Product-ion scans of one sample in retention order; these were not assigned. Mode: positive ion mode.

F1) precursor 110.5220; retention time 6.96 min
56.9654:9 60.0450:5 72.9377:5 77.9991:15 87.0044:100 88.0045:26 88.0235:11 96.0096:11 97.0098:17 99.0139:8

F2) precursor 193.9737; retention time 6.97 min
58.0658:28 107.0493:18 135.0439:100 152.9468:3 170.9571:3 176.0706:2

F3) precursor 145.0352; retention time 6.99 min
62.9297:31 78.9975:5 84.9601:6 97.0079:10 103.9557:6 121.9662:70 122.0193:100 145.0350:30

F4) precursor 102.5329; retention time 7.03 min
56.9655:100 70.0131:13 79.0184:44 88.0237:21

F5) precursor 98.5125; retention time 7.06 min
56.0502:4 56.9655:100 57.0454:4 70.0656:7 71.0496:2

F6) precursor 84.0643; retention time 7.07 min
56.0502:100

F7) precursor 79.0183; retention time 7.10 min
57.2313:5 61.0113:23 63.9983:40 64.8868:5 66.7881:5 67.5598:6 70.0192:28 70.0233:14 76.1567:6 79.0217:100

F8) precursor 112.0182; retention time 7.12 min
56.9654:7 61.0405:6 68.0082:7 71.0052:18 77.0132:29 86.0182:6 89.0023:100 95.0247:7 98.0075:47 112.0179:8

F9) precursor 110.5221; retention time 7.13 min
56.9655:9 72.9376:6 77.9992:11 79.0183:5 87.0044:100 88.0046:26 88.0235:8 96.0097:12 97.0098:15 99.0139:7

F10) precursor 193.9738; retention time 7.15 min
58.0658:27 107.0493:19 135.0440:100 170.9574:3 176.0702:3

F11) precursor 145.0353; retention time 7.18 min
62.9297:34 78.9975:2 84.9600:3 97.0079:11 103.9556:12 121.9661:100 122.0193:92 145.0350:22

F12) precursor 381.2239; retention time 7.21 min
81.0702:15 81.9929:3 127.0751:11 171.0626:16 187.0961:4 363.9116:3 381.2233:100

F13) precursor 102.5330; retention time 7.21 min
56.9655:100 59.9145:2 70.0132:12 79.0183:44 88.0236:22

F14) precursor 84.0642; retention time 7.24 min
56.0502:100 71.8960:4

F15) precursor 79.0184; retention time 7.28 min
55.7274:6 61.0114:10 63.0787:7 63.9985:54 71.1931:15 74.4270:7 79.0216:100

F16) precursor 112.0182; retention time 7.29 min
56.9654:15 61.0404:6 68.0079:6 70.0656:5 77.0133:23 89.0022:100 98.0075:58 100.0291:6 107.8457:4 112.0180:7

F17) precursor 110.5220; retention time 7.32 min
56.9655:8 69.0452:5 72.9375:6 77.9991:14 87.0044:100 88.0045:32 88.0234:9 96.0095:12 97.0098:16 99.0138:7

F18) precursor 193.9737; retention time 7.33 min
58.0658:28 107.0494:19 135.0440:100 152.9471:3 170.9569:2

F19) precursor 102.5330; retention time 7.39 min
56.9654:100 70.0131:8 70.9917:7 79.0182:30 88.0236:21

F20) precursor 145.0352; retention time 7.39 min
62.9296:41 84.9601:6 97.0079:6 103.9556:14 121.9661:100 122.0192:52 145.0349:15

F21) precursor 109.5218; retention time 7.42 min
69.0453:3 72.9376:5 77.9992:12 86.0066:4 87.0044:100 90.9480:2 96.0096:14 98.0140:4

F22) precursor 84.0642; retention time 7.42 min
53.0028:3 56.0501:100

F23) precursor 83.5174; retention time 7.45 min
56.0501:100 66.5393:22 70.0593:25 71.7360:35 79.2513:24

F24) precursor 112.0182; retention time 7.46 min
56.9654:7 68.0082:8 70.0658:5 77.0134:22 89.0023:100 95.0240:4 98.0075:61 100.0115:7 100.0292:7 112.0185:29

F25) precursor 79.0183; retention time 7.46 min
51.4661:6 56.2351:5 61.0114:8 63.9983:49 69.7858:29 69.7900:34 79.0216:100

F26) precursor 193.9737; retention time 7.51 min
58.0658:29 107.0494:17 135.0439:100 170.9574:2 176.0699:2

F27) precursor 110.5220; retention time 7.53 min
56.9654:6 69.0452:7 72.9375:6 77.9991:14 87.0044:100 88.0045:38 88.0233:7 96.0095:15 97.0098:21 99.0137:8

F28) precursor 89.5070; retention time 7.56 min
60.8909:3 61.0291:9 72.0449:15 72.0813:100

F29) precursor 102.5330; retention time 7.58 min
56.9654:100 70.0132:10 79.0183:39 88.0235:25

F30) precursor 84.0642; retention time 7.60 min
56.0502:100 57.0707:3 58.9358:3

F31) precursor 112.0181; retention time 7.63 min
56.0502:4 56.9655:5 68.0081:3 77.0132:5 79.9975:4 86.0184:4 89.0023:100 95.0242:3 98.0076:56 112.0182:16

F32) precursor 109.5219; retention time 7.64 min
67.0547:2 69.0454:4 72.9376:5 77.9992:12 86.0068:3 87.0044:100 90.9479:2 96.0096:13 98.0138:6

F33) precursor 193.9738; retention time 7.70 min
58.0658:23 107.0493:21 135.0440:100 152.9469:3 176.0702:4

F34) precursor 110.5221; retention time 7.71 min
56.9654:5 69.0453:7 72.9375:6 77.9992:13 87.0044:100 88.0046:55 90.9481:4 96.0097:9 97.0098:35 99.0135:9

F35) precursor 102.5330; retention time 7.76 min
56.9655:100 70.0131:11 79.0184:44 88.0235:21 97.0286:2

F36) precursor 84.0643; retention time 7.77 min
56.0502:100 57.0458:4 67.0550:3 69.0577:4

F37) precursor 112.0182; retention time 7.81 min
56.9655:3 70.0657:4 79.9969:3 88.0047:3 89.0023:100 95.0244:3 98.0075:64 100.0115:6 107.0128:3 112.0180:28

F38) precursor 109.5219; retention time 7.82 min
69.0453:4 72.9376:4 74.9982:3 77.9991:13 86.0068:4 87.0044:100 90.9481:5 96.0096:11 98.0138:10

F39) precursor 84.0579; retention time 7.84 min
56.0502:89 59.9862:3 67.0547:4 84.0559:100

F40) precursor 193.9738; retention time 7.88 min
58.0658:28 107.0494:18 135.0440:100 176.0704:3

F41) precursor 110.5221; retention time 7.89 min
56.9654:4 69.0453:10 72.9377:8 77.9993:13 87.0044:100 88.0046:68 90.9480:4 96.0096:15 97.0098:45 99.0140:8

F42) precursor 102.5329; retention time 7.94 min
56.9655:100 70.0131:10 79.0183:27 88.0234:17

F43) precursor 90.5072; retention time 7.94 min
54.5802:5 71.8206:9 72.0813:100 78.1629:6 87.1999:6

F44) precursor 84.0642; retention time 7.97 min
52.0830:3 56.0502:100

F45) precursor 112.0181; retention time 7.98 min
56.9655:3 70.0654:3 79.9972:6 84.0811:3 88.0046:6 89.0023:100 98.0076:71 100.0112:6 101.0116:3 112.0180:27

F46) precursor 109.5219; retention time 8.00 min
69.0452:6 72.9375:5 74.9982:6 77.9991:13 86.0070:5 87.0044:100 90.9480:4 93.0449:3 96.0095:11 98.0138:13

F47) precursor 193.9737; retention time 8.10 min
58.0658:23 107.0493:16 135.0439:100 176.0706:4

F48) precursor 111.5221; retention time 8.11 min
53.0840:3 70.0657:4 88.0045:100 89.0022:42 97.0098:64 98.0075:40 100.0115:5

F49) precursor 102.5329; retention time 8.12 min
56.9655:100 59.0610:2 70.0131:4 79.0183:29 88.0236:11 89.9388:2

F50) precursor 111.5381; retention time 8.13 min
70.0655:7 88.0046:100 89.0023:64 97.0098:55 98.0075:47

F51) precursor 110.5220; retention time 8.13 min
69.0453:9 70.0658:5 77.9993:8 78.9992:5 87.0044:62 88.0046:100 93.0451:4 96.0095:7 97.0098:53 99.0129:4

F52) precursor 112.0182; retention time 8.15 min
70.0657:2 79.9972:4 84.0814:2 88.0046:5 89.0023:100 97.0099:3 98.0075:58 101.0115:2 107.0123:2 112.0180:32

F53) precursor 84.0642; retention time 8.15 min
56.0502:100 62.9041:4

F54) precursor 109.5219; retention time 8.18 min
69.0453:12 71.9407:4 72.9377:4 74.9981:4 77.9992:13 86.0066:5 87.0044:100 93.0450:4 96.0096:15 98.0138:20

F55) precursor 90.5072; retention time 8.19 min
58.3657:4 71.2924:5 72.0813:100

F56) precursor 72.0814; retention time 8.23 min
53.0391:1 55.0184:4 55.0549:42 57.0580:9 69.0548:1 72.0813:100

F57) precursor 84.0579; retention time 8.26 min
56.0502:78 57.0536:4 84.0559:100

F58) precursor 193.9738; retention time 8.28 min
58.0658:26 107.0493:16 135.0439:100 176.0703:5

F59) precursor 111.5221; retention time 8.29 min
70.0657:8 78.9993:3 88.0045:100 89.0022:39 97.0098:54 98.0075:24 100.0140:3 106.0147:3

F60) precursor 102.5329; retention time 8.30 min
56.9655:100 59.0611:3 70.0132:13 74.0971:3 79.0183:42 85.0289:3 88.0236:17

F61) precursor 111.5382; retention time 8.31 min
70.0658:11 70.9918:3 71.0788:8 78.9992:6 79.9087:3 88.0045:100 89.0023:79 97.0098:66 98.0075:54 100.0111:4

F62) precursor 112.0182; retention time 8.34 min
79.9970:5 88.0046:8 89.0023:100 98.0075:55 100.0150:3 101.0114:6 107.0127:5 112.0180:33

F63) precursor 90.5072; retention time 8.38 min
66.9473:3 70.0658:5 72.0813:100

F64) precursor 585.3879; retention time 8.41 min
153.0545:8 171.0652:38 189.1144:6 205.1706:7 317.1846:7 335.1968:24 361.2373:6 413.2382:6 421.2546:95 585.3864:100

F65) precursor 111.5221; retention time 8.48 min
57.9356:2 70.0657:12 78.9995:4 88.0046:100 89.0023:56 97.0098:62 98.0075:29 100.0115:4 106.0151:4

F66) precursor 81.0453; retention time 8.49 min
53.0393:6 54.0345:100 62.9906:6 79.0548:27 81.0453:82

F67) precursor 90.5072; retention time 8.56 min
65.0391:4 70.0655:4 72.0813:100

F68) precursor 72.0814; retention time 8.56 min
53.0391:1 55.0185:3 55.0549:38 56.0502:1 57.0580:13 72.0813:100

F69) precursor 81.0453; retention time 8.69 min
52.0445:5 54.0345:66 79.0546:27 81.0452:100

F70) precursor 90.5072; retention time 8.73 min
70.0656:7 72.0448:3 72.0813:100 85.8972:3

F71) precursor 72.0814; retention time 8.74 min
53.0392:1 55.0185:2 55.0549:38 56.0500:1 57.0580:12 72.0813:100

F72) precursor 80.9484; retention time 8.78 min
54.0345:100 79.0547:33 80.9484:37

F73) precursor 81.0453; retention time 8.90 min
54.0346:100 79.0547:13 81.0452:94

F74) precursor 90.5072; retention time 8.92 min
53.9176:3 72.0449:3 72.0813:100

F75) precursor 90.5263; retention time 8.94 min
62.8971:6 65.0391:7 72.0812:100 73.0526:7

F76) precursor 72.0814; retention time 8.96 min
53.0392:1 55.0185:2 55.0549:35 56.0501:1 57.0579:11 72.0813:100

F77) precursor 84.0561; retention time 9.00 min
56.0502:72 57.0535:48 67.0549:3 84.0560:100

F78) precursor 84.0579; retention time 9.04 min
56.0501:73 57.0535:62 60.9036:2 67.0300:2 67.0548:2 84.0559:100

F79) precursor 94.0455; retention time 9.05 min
58.0901:7 70.9505:25 71.0296:100 80.0350:12 94.0454:14

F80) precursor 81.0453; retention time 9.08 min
53.9983:2 54.0345:100 79.0548:9 81.0452:73

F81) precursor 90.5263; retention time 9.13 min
70.0656:5 72.0813:100 73.0290:18

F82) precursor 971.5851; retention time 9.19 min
203.1429:11 219.1738:38 301.1769:22 369.2026:36 677.3942:18 733.4265:11 734.4365:12 897.5102:17 938.5859:100 971.5827:91

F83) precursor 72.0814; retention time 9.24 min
53.0392:1 55.0185:3 55.0549:42 56.0501:2 57.0580:13 69.5326:6 72.0813:100

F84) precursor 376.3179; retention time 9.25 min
69.0002:3 69.0705:4 107.0855:4 122.1558:4 124.0467:4 135.1169:5 150.9205:3 334.0479:4 376.3177:100

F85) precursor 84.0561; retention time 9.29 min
56.0502:56 57.0535:100 67.0295:2 84.0562:57

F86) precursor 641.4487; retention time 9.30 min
125.0600:6 153.0548:7 171.0648:33 305.1699:7 317.1842:9 335.1953:15 365.1932:18 477.3172:100 623.4175:5 641.4517:83

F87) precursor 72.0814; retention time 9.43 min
53.0393:2 54.0346:2 55.0186:2 55.0549:40 56.0503:3 57.0580:11 72.0813:100

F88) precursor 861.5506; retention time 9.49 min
83.0496:22 107.0494:71 147.0803:17 149.0595:19 163.1116:100 219.1742:12 415.1747:37 471.2375:24 527.2996:24 861.5477:25

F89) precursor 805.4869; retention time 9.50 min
83.0495:22 107.0493:68 147.0803:15 149.0596:19 163.1115:100 205.1217:6 415.1742:37 471.2369:23 527.2999:20 563.2252:8

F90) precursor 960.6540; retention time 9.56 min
83.0494:21 107.0493:52 163.1114:100 219.1747:32 415.1731:47 471.2361:40 527.3013:55 581.2390:37 637.3027:38 675.3519:23

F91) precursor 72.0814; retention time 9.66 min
53.0393:2 54.0345:2 55.0185:2 55.0549:33 56.0502:3 57.0580:11 70.0656:1 72.0813:100

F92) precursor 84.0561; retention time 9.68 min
56.0502:56 57.0535:100 84.0562:49

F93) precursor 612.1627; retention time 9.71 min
73.0473:21 91.0577:42 223.0632:40 225.0425:89 227.0218:19 283.0293:22 285.0091:28 297.0814:25 299.0609:100 355.0691:63

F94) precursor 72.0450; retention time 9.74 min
53.0394:4 54.0346:3 55.0185:5 55.0549:100 56.0501:6 57.0580:34 70.0656:3 72.0449:40

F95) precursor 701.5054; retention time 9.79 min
319.1251:6 320.1823:6 347.1931:5 375.1879:18 376.1709:9 431.2521:6 459.3173:22 487.3157:4 589.3809:5 701.5053:100

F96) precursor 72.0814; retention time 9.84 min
53.0393:1 54.0345:1 55.0185:2 55.0549:29 56.0502:2 57.0580:11 70.0657:1 72.0813:100

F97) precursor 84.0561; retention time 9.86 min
56.0501:58 57.0535:100 67.0297:4 67.0547:3 84.0562:53

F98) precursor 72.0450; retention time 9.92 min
53.0393:5 54.0346:3 55.0185:8 55.0549:100 56.0501:7 57.0580:37 70.0657:3 72.0449:35

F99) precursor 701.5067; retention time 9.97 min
320.1812:2 347.1950:3 375.1882:13 376.1721:3 431.2513:7 459.3176:15 460.3008:3 477.2577:3 589.3835:6 701.5057:100

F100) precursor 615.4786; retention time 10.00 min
57.0706:5 81.0703:4 96.0562:6 177.0881:100 179.1039:6 193.1195:44 309.2032:14 337.2341:21 469.3465:25 497.3797:5

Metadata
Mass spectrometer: Q Exactive Plus
Preparation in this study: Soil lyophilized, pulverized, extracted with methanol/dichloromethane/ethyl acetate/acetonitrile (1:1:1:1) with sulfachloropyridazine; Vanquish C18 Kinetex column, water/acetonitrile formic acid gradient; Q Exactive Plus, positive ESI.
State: CA
Extract: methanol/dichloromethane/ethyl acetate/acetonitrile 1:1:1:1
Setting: city: Rio Linda
Material: backyard soil
Method: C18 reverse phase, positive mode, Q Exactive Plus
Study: Universtiy of Oklahoma USA soils 2019
